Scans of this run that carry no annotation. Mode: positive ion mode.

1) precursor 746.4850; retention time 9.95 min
115.074:1 117.089:1 177.111:1 206.134:1 333.180:1 360.205:1 410.247:1 447.271:1 449.266:2 475.292:1 490.304:1 511.317:1 512.311:1 512.817:1 668.104:1 697.458:2 697.789:1 698.454:1 699.773:1 711.444:1 739.474:1 746.484:100

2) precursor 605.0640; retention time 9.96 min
117.087:2 313.197:2 331.207:1 371.228:1 375.234:1 389.243:2 390.247:1 402.255:2 431.778:1 433.273:2 434.267:1 438.280:2 438.784:1 447.283:2 459.285:1 460.792:2 491.314:2 505.327:2 563.365:2 605.064:100

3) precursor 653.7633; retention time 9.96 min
108.082:1 117.089:1 313.194:1 331.208:1 359.213:1 375.228:1 380.235:1 387.227:1 388.237:1 389.246:2 405.241:1 417.255:1 429.272:1 431.268:1 446.279:1 447.286:2 475.292:1 504.312:1 505.325:2 563.368:1 621.403:1 653.762:100

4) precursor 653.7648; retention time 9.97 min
117.088:2 186.120:1 313.194:1 371.234:1 388.240:1 389.246:2 391.229:1 409.259:1 419.252:1 438.282:1 445.268:1 446.277:1 447.285:2 463.280:1 475.300:1 475.799:1 505.330:2 563.366:1 579.356:1 621.409:1 637.404:1 653.764:100

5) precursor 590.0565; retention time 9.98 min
87.041:1 108.084:2 117.088:1 157.119:1 313.194:1 331.202:1 351.217:2 371.236:1 380.238:1 389.244:2 438.282:1 447.288:3 448.293:1 496.325:2 503.304:2 505.325:3 506.330:1 554.352:1 563.370:4 564.374:2 587.629:1 590.056:100

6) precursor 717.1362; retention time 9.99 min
89.057:1 108.082:1 133.081:1 391.227:1 395.247:1 417.256:1 424.263:1 446.281:1 463.279:1 475.299:1 533.337:1 562.359:1 579.359:1 668.102:2 668.438:2 668.772:2 669.102:1 695.442:1 709.456:2 714.463:1 714.794:1 717.136:100

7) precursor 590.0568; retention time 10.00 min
117.090:1 157.121:1 175.130:1 313.195:2 331.203:1 351.218:1 389.247:3 400.254:1 409.259:1 438.283:1 447.286:4 468.304:1 496.317:1 505.330:3 563.371:2 564.373:1 587.626:1 590.056:100

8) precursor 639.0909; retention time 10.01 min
99.080:1 108.084:2 117.091:2 157.122:2 175.129:1 186.120:1 233.174:1 361.215:2 389.245:3 395.247:3 409.259:1 419.257:1 424.267:2 447.289:2 453.286:2 477.294:2 482.304:2 505.328:2 563.371:2 621.414:2 637.404:2 639.089:100

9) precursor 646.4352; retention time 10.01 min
117.089:32 133.082:28 157.121:28 313.193:39 359.221:30 371.236:36 380.238:36 388.236:79 389.246:66 405.239:47 409.264:47 417.258:40 437.268:32 446.279:68 447.287:100 448.291:36 463.284:45 467.300:35 475.796:43 504.318:64 505.330:28 563.371:27

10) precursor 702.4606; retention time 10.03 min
87.041:1 99.078:1 117.088:2 175.130:1 197.109:1 233.171:1 374.212:1 389.242:1 403.243:1 405.238:2 419.254:1 446.277:1 447.289:1 463.282:1 468.289:1 651.413:1 653.422:2 653.763:1 654.090:1 654.440:1 698.793:1 702.461:100

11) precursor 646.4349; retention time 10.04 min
117.088:51 186.122:51 289.158:47 331.204:46 347.199:79 351.215:48 371.238:48 380.238:61 380.743:48 388.237:50 388.741:52 389.244:65 409.260:53 409.756:42 417.258:67 438.283:42 447.284:100 463.280:39 475.297:62 475.800:40 505.324:50 533.338:38

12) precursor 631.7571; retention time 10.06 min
115.074:57 117.087:86 175.129:49 313.192:62 331.204:54 361.215:76 366.221:68 380.239:48 389.244:69 395.250:100 402.252:51 409.257:48 419.254:83 424.262:92 424.766:46 447.286:100 453.282:97 453.783:54 477.293:92 505.324:59 511.327:64 563.365:47

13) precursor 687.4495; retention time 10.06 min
99.077:2 108.085:2 117.088:3 137.102:2 157.118:2 175.129:2 197.111:1 303.165:1 347.197:1 389.240:2 410.245:2 419.250:2 439.270:1 447.284:2 491.307:2 496.316:1 621.416:2 639.084:4 639.419:3 685.441:2 685.930:2 687.447:100

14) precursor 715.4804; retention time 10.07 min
115.072:26 117.088:35 186.122:28 197.112:28 305.150:45 389.243:44 409.260:28 425.250:29 447.286:53 454.272:31 483.294:39 505.325:51 512.317:34 563.365:41 570.355:28 628.396:26 679.447:51 711.438:39 711.787:87 712.122:93 712.456:100 712.789:26

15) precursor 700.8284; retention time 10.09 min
117.092:48 133.088:52 175.136:51 233.178:52 371.244:76 389.258:81 403.253:50 409.272:55 432.276:62 433.279:50 447.299:83 461.298:90 490.320:52 491.325:50 563.383:89 621.426:58 679.468:63 697.134:79 697.473:62 697.804:100 698.134:52 698.491:52

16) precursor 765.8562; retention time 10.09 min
133.089:2 367.233:1 424.291:2 461.300:2 483.315:2 535.355:2 595.371:2 599.396:2 687.807:2 702.148:2 702.475:2 711.470:3 711.809:1 712.474:2 716.825:4 717.160:10 717.491:6 717.829:2 718.171:2 763.195:2 763.513:2 765.856:100

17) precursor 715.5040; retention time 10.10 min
117.092:26 175.135:24 186.125:33 313.205:23 338.203:31 389.257:23 396.246:37 425.263:22 447.298:49 454.290:34 467.315:21 483.312:22 505.338:25 512.331:30 512.839:22 621.428:32 679.469:30 711.470:34 711.813:100 712.147:49 712.475:78 712.817:34

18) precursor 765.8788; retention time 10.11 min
117.097:2 173.105:2 347.218:1 349.192:2 361.240:2 363.210:3 381.250:1 395.269:2 403.769:1 439.299:2 453.312:2 463.311:1 490.831:1 497.341:2 562.882:2 688.159:2 716.845:3 717.179:7 717.512:5 717.846:2 763.559:2 765.879:100

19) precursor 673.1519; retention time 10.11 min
87.045:2 108.090:2 115.080:2 117.094:3 157.128:2 175.140:2 331.225:2 371.257:3 389.269:2 405.263:2 419.279:2 447.311:4 463.307:2 475.327:2 491.342:2 505.355:2 621.448:2 624.442:2 637.454:2 670.501:2 671.465:3 673.150:100

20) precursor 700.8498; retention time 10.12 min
117.095:27 175.143:26 374.243:31 375.254:24 377.232:24 389.268:35 403.264:29 432.289:31 447.312:39 461.308:34 505.358:39 519.358:25 563.404:44 621.447:29 667.457:28 679.492:30 697.157:71 697.492:100 697.824:57 698.165:29 698.516:25 699.013:24

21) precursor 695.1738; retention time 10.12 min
115.079:71 117.097:70 175.141:71 319.186:62 345.223:79 377.231:63 389.268:58 403.262:72 409.288:56 432.289:100 438.304:58 447.311:96 461.310:67 490.337:75 505.355:68 519.355:87 548.378:83 577.396:54 667.451:56 672.813:78 673.150:57 693.148:54

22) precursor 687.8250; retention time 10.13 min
186.131:1 313.211:1 331.224:1 351.242:1 389.268:1 409.283:1 410.271:1 438.305:1 439.297:1 447.309:1 449.289:1 467.330:1 468.322:1 497.341:1 505.354:1 526.359:1 563.396:1 621.443:1 623.427:1 679.486:1 681.469:1 687.825:100

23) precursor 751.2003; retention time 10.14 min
103.082:1 117.095:2 166.136:1 175.139:1 177.119:2 366.244:1 389.260:2 405.262:1 419.278:1 446.299:2 461.303:2 497.340:2 687.484:1 688.143:1 696.823:1 697.150:2 697.485:2 702.170:3 702.500:3 702.834:4 703.173:2 751.200:100

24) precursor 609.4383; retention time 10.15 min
108.089:1 117.094:2 157.126:1 175.140:1 186.129:1 233.186:1 313.215:1 322.218:1 331.221:2 350.732:1 371.258:1 380.764:1 389.266:2 409.282:1 438.302:3 447.309:3 448.312:1 467.322:2 503.331:1 505.353:2 563.400:2 609.437:100

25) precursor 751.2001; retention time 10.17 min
87.045:1 117.096:1 133.089:2 175.140:1 233.187:1 389.266:2 410.774:1 425.285:1 431.292:1 432.290:1 433.291:1 447.307:1 562.396:1 621.431:1 672.805:1 673.146:1 697.149:1 702.499:1 702.831:1 708.750:1 711.478:1 751.199:100

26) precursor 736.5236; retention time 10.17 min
117.094:2 175.136:1 381.248:1 395.764:1 402.270:2 417.779:1 419.276:1 432.285:1 439.292:1 446.300:1 449.291:1 468.315:1 497.341:1 504.348:1 594.445:1 624.423:1 687.485:2 687.821:3 688.157:3 688.492:1 733.845:2 736.525:100

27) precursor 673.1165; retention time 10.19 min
233.174:1 342.212:1 359.218:1 380.241:1 388.244:1 389.248:1 405.244:1 409.267:1 417.264:1 431.272:1 446.284:1 446.781:1 447.292:2 467.304:1 475.302:1 504.328:1 505.328:1 525.341:1 563.372:1 621.413:1 637.412:1 673.117:100

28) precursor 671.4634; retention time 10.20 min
117.091:54 342.220:42 347.202:70 371.237:43 380.244:59 388.240:51 389.249:99 417.262:83 417.763:38 438.285:57 447.289:77 463.286:42 475.303:100 505.332:53 506.340:38 533.341:46 563.369:50 621.415:40 637.414:40 668.102:58 668.779:53

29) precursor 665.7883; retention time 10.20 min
117.089:94 351.222:52 380.242:55 387.231:62 388.241:77 388.740:48 389.247:77 405.243:93 417.258:49 417.763:52 438.288:81 438.787:49 446.279:78 447.292:100 463.282:51 475.302:63 496.326:53 504.323:77 505.328:54 533.852:51 563.370:46 621.421:58

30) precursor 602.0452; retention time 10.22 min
117.083:50 313.179:47 331.190:34 332.192:33 342.196:36 351.201:44 371.215:36 380.220:53 380.725:43 389.227:87 409.241:74 409.744:44 429.251:28 438.258:96 438.761:58 447.265:100 467.279:61 467.780:32 496.300:53 505.297:46 525.315:39 563.341:39

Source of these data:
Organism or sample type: Mus musculus
Instrument: maXis
Sample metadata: treatment stage: Treatment; treatment: GOS in drinking water; time: day of treatment: d4; material: feces; method: C18 reverse phase, positive ESI LC-MS/MS
Accession: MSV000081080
